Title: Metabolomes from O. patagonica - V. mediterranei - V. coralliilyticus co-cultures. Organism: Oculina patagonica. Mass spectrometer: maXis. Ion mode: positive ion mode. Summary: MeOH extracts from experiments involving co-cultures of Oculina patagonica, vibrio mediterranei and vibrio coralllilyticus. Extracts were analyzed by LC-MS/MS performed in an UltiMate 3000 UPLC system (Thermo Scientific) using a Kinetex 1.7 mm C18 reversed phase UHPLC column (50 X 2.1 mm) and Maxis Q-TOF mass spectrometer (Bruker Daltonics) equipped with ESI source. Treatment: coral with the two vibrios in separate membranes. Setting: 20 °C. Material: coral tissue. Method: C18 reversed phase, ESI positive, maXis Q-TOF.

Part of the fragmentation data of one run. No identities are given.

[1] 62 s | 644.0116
141.0986 = 86; 246.7822 = 101; 347.9131 = 74;
422.0449 = 71; 463.1716 = 81; 496.0976 = 63;
500.2529 = 117; 518.0060 = 74; 537.5143 = 87;
563.9666 = 64; 603.0033 = 63; 603.0363 = 60;
605.2995 = 69; 644.0031 = 1000

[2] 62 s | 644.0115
336.9516 = 119; 349.9343 = 213; 350.0277 = 121;
373.9570 = 171; 408.7863 = 114; 413.1559 = 133;
482.4177 = 172; 519.0320 = 128; 531.8720 = 124;
602.0273 = 789; 610.3313 = 114; 619.9283 = 146;
637.9594 = 124; 644.0189 = 1000

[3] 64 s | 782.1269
116.0598 = 17; 143.0772 = 18; 144.0190 = 21;
144.0825 = 1000; 145.0831 = 123; 161.1055 = 142;
356.8394 = 16; 539.9973 = 15; 558.0197 = 16;
578.6077 = 20; 619.9089 = 14; 622.0306 = 185;
623.0417 = 31; 624.0296 = 19

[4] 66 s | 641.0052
294.1190 = 125; 310.1158 = 104; 454.9161 = 106;
503.9802 = 150; 513.0628 = 157; 523.1237 = 135;
544.3785 = 140; 553.1588 = 146; 562.0051 = 212;
582.0220 = 127; 602.0166 = 1000; 603.0287 = 140;
621.9841 = 100; 630.9896 = 117

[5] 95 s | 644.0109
120.9784 = 156; 148.9865 = 193; 222.9424 = 151;
302.9474 = 194; 388.8400 = 196; 423.8855 = 141;
517.9992 = 163; 555.2139 = 187; 582.0182 = 266;
584.0659 = 128; 601.9423 = 171; 602.0285 = 837;
639.9457 = 141; 644.0080 = 1000

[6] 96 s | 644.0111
258.1136 = 121; 317.0673 = 142; 394.0303 = 142;
412.9637 = 125; 519.0167 = 150; 540.0330 = 125;
599.9653 = 96; 602.0184 = 520; 603.4595 = 97;
604.0140 = 119; 623.0920 = 114; 639.9688 = 233;
641.0009 = 121; 644.0108 = 1000

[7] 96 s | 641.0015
288.9818 = 161; 327.2317 = 174; 343.3667 = 136;
458.2253 = 95; 462.8365 = 75; 480.0148 = 172;
538.2131 = 170; 602.0280 = 1000; 622.6990 = 161

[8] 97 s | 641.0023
234.1102 = 161; 304.9449 = 267; 324.9655 = 180;
403.0843 = 199; 472.9266 = 213; 499.9937 = 286;
519.4100 = 278; 527.1208 = 161; 538.0144 = 354;
572.8204 = 264; 577.1702 = 210; 602.0288 = 1000;
603.0244 = 333; 640.9974 = 322

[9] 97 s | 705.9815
455.9991 = 115; 491.8670 = 143; 502.6992 = 110;
511.1074 = 107; 555.9542 = 104; 559.1614 = 123;
602.0370 = 320; 622.0273 = 130; 644.0060 = 1000;
645.0063 = 151; 646.0154 = 101; 657.9783 = 119;
695.9544 = 114; 705.9819 = 583

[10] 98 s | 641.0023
310.9907 = 109; 477.9832 = 78; 496.1326 = 80;
521.1660 = 86; 521.9960 = 95; 563.1853 = 129;
570.0714 = 94; 601.9399 = 115; 602.0223 = 1000;
602.5939 = 80; 603.0296 = 442; 603.0791 = 111;
622.0195 = 152; 640.9973 = 126

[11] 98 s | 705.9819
194.9411 = 153; 227.0750 = 155; 340.8383 = 125;
354.2032 = 179; 442.8301 = 122; 548.0334 = 125;
555.6713 = 123; 562.0024 = 118; 602.0177 = 392;
603.0549 = 234; 644.0123 = 1000; 645.0078 = 128;
645.9466 = 132; 705.9788 = 627

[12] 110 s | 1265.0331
161.1113 = 122; 415.1922 = 72; 604.6503 = 80;
644.0040 = 1000; 644.1693 = 79; 644.8978 = 93;
645.0082 = 128; 646.0289 = 85; 651.9323 = 107;
755.2881 = 89; 809.2643 = 88; 847.1475 = 135;
895.7287 = 84; 992.7589 = 79

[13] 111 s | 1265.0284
289.9661 = 131; 361.2301 = 54; 543.9105 = 75;
615.7968 = 138; 644.0035 = 1000; 644.1962 = 52;
732.7281 = 98; 760.6895 = 81; 827.8211 = 80;
1062.3555 = 95; 1141.0275 = 58; 1178.0201 = 100;
1201.1797 = 68

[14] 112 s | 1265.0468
158.9663 = 134; 176.0677 = 162; 194.1106 = 150;
218.1165 = 162; 284.9275 = 91; 305.2530 = 108;
592.6644 = 137; 644.0086 = 1000; 744.2479 = 85;
801.6850 = 101; 802.7972 = 121; 1075.4963 = 85;
1126.4198 = 101; 1144.3734 = 168

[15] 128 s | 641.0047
243.1144 = 236; 333.6856 = 214; 409.0655 = 118;
526.0873 = 123; 527.7651 = 113; 533.7291 = 120;
540.0301 = 187; 582.0152 = 120; 599.9708 = 199;
601.8898 = 138; 602.0230 = 1000; 602.2361 = 147;
603.0341 = 115; 603.1402 = 111

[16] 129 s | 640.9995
215.1412 = 181; 235.9671 = 158; 334.1464 = 148;
438.8253 = 259; 450.9089 = 132; 463.1551 = 158;
488.1933 = 148; 512.6056 = 160; 537.9637 = 144;
539.1462 = 242; 558.0053 = 122; 575.9399 = 129;
602.0229 = 1000; 603.0251 = 303

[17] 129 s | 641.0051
312.0487 = 139; 413.9507 = 117; 428.8960 = 132;
435.9941 = 179; 471.1404 = 122; 472.6688 = 251;
517.9920 = 158; 525.8518 = 124; 583.9791 = 139;
602.0189 = 1000; 602.4401 = 129; 612.2218 = 143;
617.9513 = 115; 641.0054 = 206

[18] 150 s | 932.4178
129.1028 = 245; 213.0965 = 138; 226.1081 = 141;
244.1295 = 141; 424.2170 = 182; 560.2648 = 319;
620.6794 = 197; 736.0990 = 189; 743.7061 = 140;
769.1011 = 218; 802.2924 = 151; 826.1805 = 227;
914.4161 = 141; 932.4124 = 1000

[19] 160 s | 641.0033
169.1340 = 119; 185.1243 = 117; 267.0667 = 120;
311.1723 = 112; 323.2096 = 146; 499.3481 = 143;
560.8787 = 126; 602.0294 = 1000; 603.0171 = 122;
630.6743 = 161; 631.0155 = 166; 638.3443 = 112;
638.7921 = 115; 640.9965 = 218

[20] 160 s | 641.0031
236.1180 = 216; 243.1536 = 271; 309.1236 = 214;
393.9821 = 214; 396.0227 = 211; 452.2561 = 255;
528.1971 = 237; 560.7089 = 273; 582.0103 = 208;
593.2376 = 250; 601.9584 = 266; 602.0310 = 1000;
603.0226 = 284; 636.7491 = 206

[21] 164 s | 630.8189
129.1040 = 1000; 229.1182 = 331; 261.1176 = 267;
285.1328 = 318; 325.1960 = 262; 337.1924 = 265;
347.2227 = 371; 414.1942 = 265; 428.2452 = 265;
499.7716 = 373; 530.8789 = 284; 542.2469 = 396;
571.7826 = 298; 602.2474 = 262

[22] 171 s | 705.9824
277.1018 = 179; 279.1377 = 753; 353.1193 = 175;
360.9231 = 165; 380.0828 = 184; 445.1874 = 381;
463.2065 = 171; 494.2223 = 198; 586.6542 = 200;
621.1942 = 175; 644.0147 = 1000; 661.1796 = 177;
698.3376 = 167; 705.9832 = 470

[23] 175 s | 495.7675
110.0720 = 1000; 143.1167 = 314; 164.0889 = 231;
169.1362 = 483; 172.1120 = 245; 253.1320 = 249;
328.2192 = 466; 331.6727 = 278; 378.1389 = 295;
396.1430 = 258; 410.7088 = 338; 414.1779 = 330;
465.2235 = 344; 493.2008 = 542

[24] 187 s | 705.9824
213.1099 = 143; 245.1195 = 150; 320.2105 = 165;
333.1750 = 146; 394.0132 = 148; 487.2717 = 169;
514.7826 = 152; 559.9984 = 138; 566.7881 = 163;
644.0123 = 1000; 649.3202 = 146; 692.8503 = 139;
704.3430 = 140; 705.9814 = 283

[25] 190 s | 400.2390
115.9548 = 261; 120.0816 = 1000; 121.0855 = 298;
143.1131 = 320; 173.1300 = 508; 185.1072 = 276;
185.1729 = 324; 201.1196 = 487; 232.1010 = 281;
255.1439 = 308; 294.8461 = 288; 313.1911 = 257;
314.1516 = 291; 327.9857 = 312

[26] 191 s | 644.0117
117.0532 = 171; 138.0798 = 190; 144.1036 = 177;
197.0601 = 175; 215.1537 = 215; 261.1014 = 194;
350.1296 = 211; 379.9293 = 175; 416.1653 = 213;
540.0099 = 225; 582.0170 = 185; 602.0121 = 1000;
603.0289 = 175; 644.0129 = 430

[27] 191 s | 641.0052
102.0509 = 240; 186.0889 = 208; 187.1007 = 208;
213.1583 = 200; 218.1476 = 200; 277.9734 = 247;
400.1812 = 224; 484.2231 = 208; 541.9921 = 259;
562.0114 = 289; 602.0282 = 1000; 603.0107 = 210;
619.8449 = 249; 641.0103 = 543

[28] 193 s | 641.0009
140.0720 = 162; 187.0945 = 153; 217.1434 = 171;
228.1500 = 141; 331.0262 = 157; 396.1590 = 132;
502.7599 = 151; 510.2872 = 156; 582.0159 = 130;
594.9730 = 142; 598.3500 = 156; 602.0211 = 1000;
620.2894 = 132; 640.9996 = 299

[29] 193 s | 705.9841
205.0918 = 110; 217.0278 = 104; 262.0264 = 115;
314.0988 = 121; 361.1526 = 106; 433.2243 = 115;
437.2716 = 112; 475.5006 = 155; 539.2397 = 105;
600.0211 = 127; 631.6943 = 132; 644.0101 = 1000;
645.0092 = 181; 705.9788 = 115

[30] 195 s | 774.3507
158.0418 = 259; 274.1768 = 219; 402.1204 = 1000;
403.1205 = 335; 468.2220 = 293; 473.1804 = 439;
474.1948 = 195; 501.1836 = 978; 502.1853 = 390;
503.1875 = 233; 572.2229 = 388; 573.2333 = 246;
582.0176 = 310; 619.7522 = 197

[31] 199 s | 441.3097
116.0658 = 139; 116.0829 = 135; 120.0781 = 222;
136.0785 = 147; 185.1677 = 1000; 204.0779 = 137;
213.1595 = 427; 229.1582 = 150; 251.1377 = 136;
267.1444 = 115; 277.1017 = 152; 327.1216 = 115;
328.6519 = 128; 352.1902 = 127

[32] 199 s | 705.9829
197.1228 = 163; 217.1324 = 133; 245.1855 = 134;
270.1486 = 146; 296.2000 = 165; 296.9826 = 156;
315.1890 = 130; 436.1691 = 262; 475.1437 = 140;
551.0890 = 197; 644.0133 = 1000; 645.0215 = 480;
694.2469 = 128; 705.9815 = 436

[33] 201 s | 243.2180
107.0499 = 71; 127.1308 = 95; 128.1175 = 66;
133.1043 = 101; 142.0423 = 96; 149.0214 = 135;
173.0520 = 124; 184.1683 = 1000; 221.9021 = 33;
243.2196 = 168

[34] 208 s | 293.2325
145.0482 = 192; 156.0020 = 175; 161.0053 = 296;
170.0789 = 211; 176.1203 = 1000; 184.8309 = 177;
203.1413 = 216; 207.1463 = 352; 211.0245 = 211;
231.0979 = 165; 237.1708 = 522; 259.1934 = 211;
264.1976 = 265; 275.0085 = 158

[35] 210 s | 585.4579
120.0835 = 315; 129.0181 = 255; 156.0818 = 188;
214.1549 = 185; 283.1371 = 199; 325.2044 = 275;
386.2564 = 344; 424.3431 = 172; 451.2286 = 168;
473.3353 = 1000; 474.3362 = 310; 529.3908 = 239;
558.0171 = 810; 585.4592 = 753

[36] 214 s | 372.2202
120.9786 = 136; 131.0855 = 121; 137.0998 = 111;
156.1192 = 121; 162.1263 = 199; 164.0168 = 111;
167.0706 = 141; 182.0517 = 100; 193.0710 = 91;
290.9704 = 144; 312.9232 = 91; 328.2290 = 100;
355.9489 = 105; 372.2173 = 1000

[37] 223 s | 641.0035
118.9827 = 244; 242.1896 = 241; 298.1987 = 314;
303.0103 = 294; 308.9961 = 216; 339.0163 = 221;
394.2514 = 263; 422.8866 = 277; 483.7519 = 353;
514.2496 = 311; 567.2814 = 255; 602.0197 = 1000;
603.0509 = 219; 605.7719 = 227

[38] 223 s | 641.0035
129.0697 = 146; 169.0959 = 131; 187.1593 = 157;
241.0888 = 176; 243.1281 = 137; 265.1669 = 131;
300.9817 = 131; 329.0934 = 128; 452.9531 = 124;
453.0805 = 156; 483.4306 = 162; 540.2872 = 157;
602.0303 = 1000; 603.0116 = 195

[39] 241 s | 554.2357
137.0581 = 309; 171.1246 = 177; 203.1427 = 157;
231.1689 = 261; 249.1862 = 169; 250.1912 = 164;
277.1845 = 1000; 278.1934 = 258; 278.2332 = 157;
351.2142 = 374; 354.0361 = 174; 354.0551 = 181;
402.0005 = 154; 431.1781 = 179

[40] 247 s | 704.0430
183.0758 = 185; 241.1507 = 139; 253.1456 = 151;
323.1824 = 144; 328.2256 = 139; 397.7890 = 141;
462.9669 = 142; 500.2900 = 135; 523.6606 = 146;
602.0375 = 228; 605.1358 = 142; 644.0089 = 1000;
645.0374 = 137; 685.9934 = 201

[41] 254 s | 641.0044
152.0806 = 481; 161.1268 = 363; 173.1260 = 476;
265.0800 = 443; 271.2324 = 363; 377.0288 = 349;
391.0446 = 425; 397.1930 = 429; 562.0134 = 651;
602.0224 = 1000; 618.2696 = 368; 619.9561 = 490;
639.3780 = 415; 640.9957 = 731

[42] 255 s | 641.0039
101.0710 = 161; 185.1316 = 146; 222.1184 = 144;
282.1154 = 135; 312.7910 = 125; 335.0959 = 207;
373.9581 = 137; 394.9443 = 128; 439.0516 = 149;
537.9999 = 168; 540.0114 = 189; 582.0245 = 174;
602.0245 = 1000; 603.0120 = 214

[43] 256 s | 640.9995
145.0626 = 182; 213.1237 = 213; 225.0146 = 164;
235.1744 = 161; 252.8834 = 207; 324.1271 = 170;
391.1663 = 195; 477.4871 = 172; 489.8778 = 174;
566.3077 = 242; 581.7530 = 226; 601.1459 = 172;
602.0345 = 1000; 640.9924 = 269

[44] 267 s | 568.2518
121.1018 = 227; 133.1049 = 213; 136.0085 = 252;
137.0614 = 1000; 163.0719 = 223; 164.1118 = 225;
173.0232 = 367; 176.1217 = 193; 184.0670 = 229;
249.1890 = 234; 277.1784 = 920; 278.1837 = 232;
351.2150 = 766; 365.2226 = 234

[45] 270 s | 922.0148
172.9589 = 253; 209.0119 = 182; 228.1030 = 184;
291.1556 = 249; 324.0277 = 176; 419.2413 = 255;
439.3351 = 157; 481.4295 = 165; 516.9108 = 197;
598.9183 = 190; 733.6349 = 182; 780.8793 = 157;
785.0457 = 163; 922.0074 = 1000

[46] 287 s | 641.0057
136.0762 = 471; 184.1208 = 293; 220.9049 = 296;
255.1602 = 400; 321.1643 = 314; 329.1465 = 389;
409.9977 = 332; 436.7002 = 354; 557.6580 = 368;
601.9141 = 311; 602.0364 = 1000; 619.9607 = 361;
622.0293 = 336; 640.9966 = 671

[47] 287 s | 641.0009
145.0523 = 429; 146.0935 = 446; 201.1111 = 578;
223.0156 = 323; 228.9832 = 353; 269.2312 = 294;
349.1493 = 297; 355.2202 = 313; 443.1706 = 313;
531.9611 = 333; 533.0523 = 297; 538.0056 = 360;
602.0364 = 1000; 607.1893 = 337

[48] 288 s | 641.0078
159.0876 = 163; 204.0823 = 184; 217.0841 = 268;
217.1647 = 146; 299.1315 = 143; 325.2440 = 218;
401.2576 = 148; 460.1807 = 146; 508.9671 = 146;
538.0048 = 253; 542.0405 = 152; 602.0145 = 1000;
603.0515 = 146; 609.3141 = 148

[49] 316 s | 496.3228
107.0114 = 119; 130.0606 = 92; 140.0663 = 102;
148.0646 = 96; 173.0036 = 144; 196.2094 = 138;
239.0042 = 109; 256.1115 = 96; 341.2339 = 85;
375.1847 = 102; 383.0351 = 133; 459.2829 = 79;
493.2877 = 109; 496.3253 = 1000

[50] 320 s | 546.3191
98.9863 = 353; 147.0819 = 263; 159.1245 = 254;
173.0231 = 303; 179.1454 = 405; 211.2065 = 219;
331.2675 = 973; 332.2678 = 358; 374.3104 = 240;
375.3074 = 253; 387.2950 = 339; 405.2988 = 779;
485.2665 = 263; 503.2738 = 1000

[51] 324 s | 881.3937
144.1045 = 23; 194.1207 = 22; 246.1237 = 22;
407.1798 = 56; 437.1945 = 593; 438.1933 = 200;
439.2007 = 27; 453.1544 = 25; 467.1964 = 1000;
468.1985 = 280; 469.2090 = 46; 518.1585 = 31;
519.9362 = 24; 750.2869 = 25

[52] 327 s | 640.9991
185.1300 = 283; 197.1000 = 243; 253.1739 = 246;
337.1345 = 231; 350.9462 = 277; 361.0090 = 237;
382.0034 = 237; 413.1315 = 260; 437.1970 = 410;
439.2149 = 269; 461.2051 = 431; 499.0119 = 286;
602.0188 = 1000; 640.9996 = 633

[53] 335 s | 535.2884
110.9755 = 22; 156.0379 = 34; 184.0717 = 17;
199.0300 = 16; 203.0500 = 24; 241.1955 = 15;
252.1782 = 14; 259.0755 = 22; 277.0892 = 16;
316.1663 = 36; 428.7151 = 18; 477.1598 = 21;
533.2769 = 135; 535.2858 = 1000

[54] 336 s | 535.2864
131.0582 = 35; 158.9047 = 34; 173.1351 = 32;
180.9945 = 37; 185.0362 = 32; 210.9955 = 26;
282.8761 = 26; 310.2548 = 42; 310.9684 = 28;
338.9950 = 31; 344.9861 = 31; 477.1688 = 28;
533.2656 = 147; 535.2849 = 1000

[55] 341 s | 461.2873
103.9313 = 564; 104.1120 = 1000; 163.1493 = 837;
166.0079 = 616; 204.8940 = 641; 233.0796 = 633;
237.0994 = 966; 245.1202 = 958; 287.1598 = 572;
289.0777 = 599; 355.1542 = 581; 376.7260 = 616;
409.1499 = 787; 415.0258 = 693

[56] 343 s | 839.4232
127.0442 = 86; 169.1395 = 65; 239.2346 = 92;
277.1462 = 82; 290.9032 = 68; 330.1729 = 99;
331.2834 = 74; 389.0829 = 67; 429.7000 = 71;
433.1166 = 72; 446.2573 = 67; 455.6793 = 71;
590.9993 = 64; 839.4264 = 1000

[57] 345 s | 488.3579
104.1058 = 953; 107.0131 = 180; 122.0260 = 131;
132.1011 = 672; 155.0106 = 125; 216.0678 = 377;
226.8155 = 179; 310.1835 = 130; 365.1552 = 261;
369.0762 = 133; 401.1609 = 162; 419.1839 = 188;
443.1956 = 151; 488.3509 = 1000

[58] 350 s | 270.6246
95.0876 = 162; 110.9756 = 192; 124.9244 = 160;
136.9293 = 1000; 154.9299 = 172; 154.9474 = 548;
172.9513 = 548; 185.1335 = 170; 190.9569 = 270;
192.9603 = 978; 203.1094 = 201; 210.9675 = 206;
228.9758 = 853; 245.0295 = 300

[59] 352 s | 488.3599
104.1073 = 883; 105.1125 = 59; 132.1042 = 435;
133.1075 = 30; 165.0239 = 30; 165.0872 = 32;
178.1080 = 31; 213.1054 = 37; 231.9123 = 33;
338.1205 = 37; 397.0446 = 44; 401.1842 = 30;
480.1856 = 35; 488.3645 = 1000

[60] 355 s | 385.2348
147.0717 = 91; 161.1083 = 83; 190.9764 = 50;
193.9109 = 150; 208.0995 = 78; 222.0843 = 162;
251.1317 = 72; 296.1920 = 115; 307.2302 = 82;
308.1924 = 74; 323.1086 = 107; 369.1947 = 75;
369.2712 = 144; 385.2325 = 1000

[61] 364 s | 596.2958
95.0869 = 68; 119.0844 = 54; 120.9651 = 132;
140.0647 = 50; 147.0845 = 59; 185.1389 = 42;
207.9989 = 1000; 265.1599 = 43; 389.3057 = 280;
390.3030 = 137; 411.2776 = 67; 507.2147 = 42;
509.2299 = 46; 525.2429 = 47

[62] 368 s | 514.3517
104.1054 = 1000; 104.1293 = 222; 132.1011 = 354;
157.0250 = 169; 193.1618 = 171; 198.0516 = 473;
216.0635 = 542; 219.1168 = 191; 310.3069 = 454;
422.2845 = 197; 431.0115 = 179; 433.1966 = 448;
451.2152 = 324; 465.0745 = 226

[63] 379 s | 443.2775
105.0753 = 48; 107.0828 = 38; 119.0840 = 84;
121.1026 = 52; 131.0833 = 56; 173.0778 = 39;
183.1172 = 35; 200.0007 = 40; 200.0811 = 43;
263.2020 = 42; 280.1340 = 42; 343.1490 = 37;
441.2629 = 128; 443.2780 = 1000

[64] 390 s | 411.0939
151.0423 = 76; 167.0013 = 82; 167.0653 = 82;
207.0309 = 181; 209.0391 = 151; 214.0342 = 82;
225.0695 = 141; 227.0515 = 111; 285.0642 = 83;
288.0090 = 79; 302.0578 = 130; 335.1897 = 83;
359.2475 = 85; 411.0983 = 1000

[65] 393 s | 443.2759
96.0847 = 170; 136.9302 = 116; 154.1290 = 117;
161.1028 = 233; 183.1133 = 135; 195.0496 = 117;
222.1217 = 122; 232.0916 = 127; 235.0967 = 187;
243.0482 = 195; 347.1679 = 139; 383.2072 = 109;
386.1925 = 111; 443.2699 = 1000

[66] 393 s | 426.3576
97.1023 = 208; 109.0698 = 243; 120.9928 = 162;
173.0991 = 181; 177.1661 = 183; 202.1093 = 146;
203.1944 = 144; 229.1192 = 151; 245.9571 = 164;
283.1895 = 153; 313.2042 = 141; 367.2767 = 343;
383.1857 = 172; 426.3549 = 1000

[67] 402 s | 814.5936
155.0108 = 28; 294.3169 = 276; 295.3183 = 69;
312.3260 = 140; 313.3323 = 30; 349.2740 = 1000;
350.2760 = 222; 351.2812 = 28; 392.2947 = 37;
448.3202 = 92; 449.3192 = 31; 466.3272 = 395;
467.3332 = 150; 468.3333 = 28

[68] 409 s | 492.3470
95.0858 = 261; 96.0824 = 261; 155.0039 = 201;
168.0805 = 289; 190.1685 = 199; 240.1027 = 313;
247.1592 = 205; 277.0816 = 195; 320.3289 = 1000;
321.3342 = 239; 338.3369 = 377; 391.2286 = 213;
473.3226 = 333; 490.3617 = 177

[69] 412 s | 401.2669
119.9519 = 337; 143.0604 = 322; 178.9769 = 322;
187.1094 = 310; 203.0383 = 290; 226.0522 = 461;
277.9769 = 389; 293.1811 = 695; 311.1924 = 556;
329.1979 = 556; 343.2171 = 468; 363.1412 = 286;
365.1481 = 385; 399.3095 = 1000

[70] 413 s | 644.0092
103.0434 = 205; 104.1046 = 627; 132.0988 = 141;
155.0392 = 160; 184.0718 = 182; 432.2240 = 316;
433.2266 = 137; 505.3379 = 147; 511.2595 = 137;
550.2766 = 201; 581.3047 = 140; 623.3233 = 172;
641.3321 = 280; 642.4376 = 1000

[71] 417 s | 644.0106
104.0471 = 142; 132.1356 = 119; 149.0939 = 129;
178.1811 = 125; 184.0276 = 126; 184.0745 = 1000;
185.0748 = 115; 223.0701 = 115; 225.2217 = 104;
239.1408 = 134; 241.1318 = 107; 283.2503 = 100;
308.3076 = 118; 585.3778 = 104

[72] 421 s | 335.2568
107.1017 = 85; 109.0671 = 110; 123.0806 = 351;
137.0958 = 168; 143.0900 = 76; 149.0978 = 84;
149.1344 = 80; 151.1091 = 353; 179.1447 = 1000;
180.1444 = 267; 185.1319 = 87; 293.2098 = 87;
303.2410 = 102; 335.2617 = 583

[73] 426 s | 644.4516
104.1076 = 424; 105.0729 = 43; 107.0443 = 56;
132.1038 = 154; 135.1155 = 41; 165.0581 = 44;
173.0943 = 51; 184.0724 = 179; 185.1355 = 50;
223.1452 = 67; 262.2499 = 46; 294.1377 = 50;
375.2532 = 61; 644.4488 = 1000

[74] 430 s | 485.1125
207.0328 = 66; 223.0649 = 63; 224.0628 = 39;
225.0478 = 67; 225.0594 = 77; 226.0513 = 66;
227.0455 = 133; 283.0422 = 38; 287.0086 = 32;
299.0586 = 41; 301.0621 = 149; 302.0590 = 71;
357.2394 = 53; 485.1103 = 1000

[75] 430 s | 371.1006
119.0875 = 157; 153.0305 = 141; 167.0572 = 296;
169.0512 = 132; 182.1268 = 157; 192.8535 = 152;
267.0041 = 689; 269.2599 = 127; 282.0505 = 206;
285.0140 = 1000; 286.0105 = 243; 287.0081 = 389;
299.0619 = 299; 369.2977 = 127

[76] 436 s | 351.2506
109.0998 = 253; 141.9748 = 123; 153.0236 = 116;
175.9293 = 107; 179.0954 = 212; 190.0094 = 149;
216.1517 = 146; 221.1348 = 109; 249.1441 = 1000;
250.1530 = 336; 266.1013 = 123; 293.2259 = 118;
307.1547 = 110; 327.1586 = 112

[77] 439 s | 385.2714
133.0997 = 102; 146.1063 = 171; 161.1289 = 151;
201.1632 = 207; 217.9866 = 180; 220.2119 = 88;
249.1874 = 111; 273.2472 = 144; 299.1603 = 56;
313.2177 = 132; 325.1958 = 100; 345.2835 = 88;
383.2448 = 113; 385.2697 = 1000

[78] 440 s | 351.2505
95.0912 = 101; 96.0872 = 84; 123.0662 = 71;
123.0798 = 86; 165.1280 = 70; 179.1405 = 206;
193.0798 = 89; 221.1142 = 1000; 222.1208 = 216;
223.1180 = 95; 261.2214 = 72; 310.2753 = 83;
332.2209 = 62; 349.2686 = 74

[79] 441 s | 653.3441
184.0758 = 497; 199.1517 = 137; 249.1621 = 166;
343.1942 = 124; 561.2731 = 142; 575.3142 = 779;
576.3082 = 374; 591.3405 = 160; 593.3217 = 460;
594.3239 = 145; 609.3453 = 120; 635.3280 = 318;
636.3337 = 203; 653.3364 = 1000

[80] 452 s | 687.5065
109.0886 = 141; 184.0743 = 268; 185.1346 = 135;
193.1537 = 135; 256.2684 = 318; 280.2563 = 153;
288.2217 = 146; 376.3188 = 558; 394.3330 = 1000;
526.4500 = 193; 544.4617 = 404; 545.4718 = 144;
562.4750 = 395; 563.4972 = 224

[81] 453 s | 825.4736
184.0726 = 811; 517.2775 = 317; 589.3052 = 184;
657.2974 = 169; 697.3603 = 218; 699.3752 = 468;
700.3535 = 297; 739.4023 = 1000; 740.4004 = 331;
779.4236 = 372; 780.4242 = 178; 780.4598 = 254;
807.4593 = 283; 822.4945 = 179

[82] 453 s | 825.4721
184.0722 = 948; 243.0857 = 177; 517.2781 = 601;
615.3016 = 202; 616.3229 = 318; 699.3761 = 1000;
700.3749 = 315; 739.4075 = 842; 740.4046 = 302;
779.4466 = 413; 807.4579 = 189; 808.4777 = 186;
823.5302 = 203; 825.4784 = 481

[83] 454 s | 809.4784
121.1003 = 81; 184.0740 = 439; 281.1426 = 78;
315.1951 = 72; 333.2486 = 89; 383.2232 = 91;
383.2599 = 158; 384.2679 = 74; 517.2699 = 205;
531.2532 = 74; 533.2816 = 70; 806.5246 = 115;
807.4598 = 305; 809.4813 = 1000

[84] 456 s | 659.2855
173.0812 = 503; 184.0767 = 513; 204.1888 = 444;
215.0549 = 433; 262.2639 = 438; 277.0703 = 481;
285.2310 = 535; 349.2333 = 406; 514.4665 = 765;
514.4908 = 690; 532.4778 = 1000; 533.4873 = 599;
586.3864 = 422; 643.4458 = 401

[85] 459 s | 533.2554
340.2972 = 54; 439.1911 = 57; 461.2303 = 56;
487.2106 = 62; 488.2466 = 60; 500.2159 = 53;
505.2704 = 69; 515.1701 = 59; 515.2492 = 707;
516.2526 = 268; 517.2535 = 158; 518.2311 = 110;
531.3656 = 117; 533.2515 = 1000

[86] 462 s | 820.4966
184.0745 = 926; 209.1059 = 92; 220.1452 = 117;
231.1836 = 196; 277.1805 = 1000; 278.1666 = 104;
278.1919 = 117; 295.1875 = 150; 341.3055 = 176;
364.2013 = 91; 526.3148 = 97; 617.4764 = 913;
618.4786 = 369; 635.4487 = 89

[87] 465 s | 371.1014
149.0460 = 121; 225.0413 = 86; 266.9995 = 969;
267.9966 = 218; 268.9859 = 299; 281.0524 = 263;
283.0353 = 186; 285.0091 = 1000; 286.0113 = 206;
287.0046 = 106; 299.0627 = 439; 300.0623 = 122;
303.0219 = 79; 355.0684 = 140

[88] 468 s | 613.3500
119.0852 = 620; 121.1003 = 500; 143.0865 = 793;
145.1046 = 653; 157.1024 = 901; 171.1167 = 680;
173.1351 = 500; 193.1021 = 715; 195.1213 = 560;
221.1309 = 1000; 223.1459 = 515; 233.1324 = 589;
235.1479 = 799; 259.1486 = 537

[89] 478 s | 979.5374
98.9103 = 122; 133.1012 = 110; 453.1655 = 127;
473.1919 = 109; 617.4215 = 119; 635.3373 = 836;
635.5228 = 125; 636.3392 = 151; 637.3453 = 219;
771.4561 = 124; 775.5440 = 124; 817.4996 = 122;
942.4945 = 170; 979.5304 = 1000

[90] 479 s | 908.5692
156.0796 = 52; 201.1104 = 45; 221.0443 = 44;
232.1329 = 41; 257.0689 = 38; 268.2748 = 39;
341.2972 = 39; 342.1797 = 44; 382.1735 = 40;
438.2961 = 36; 574.2728 = 40; 599.4770 = 41;
723.5283 = 47; 908.5708 = 1000

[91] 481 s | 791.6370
149.0942 = 76; 173.0383 = 86; 184.0740 = 767;
233.1256 = 78; 261.0338 = 91; 291.1285 = 98;
313.1928 = 95; 318.2420 = 91; 351.2675 = 78;
368.6842 = 107; 403.3181 = 149; 407.3097 = 1000;
408.3217 = 92; 789.5425 = 145
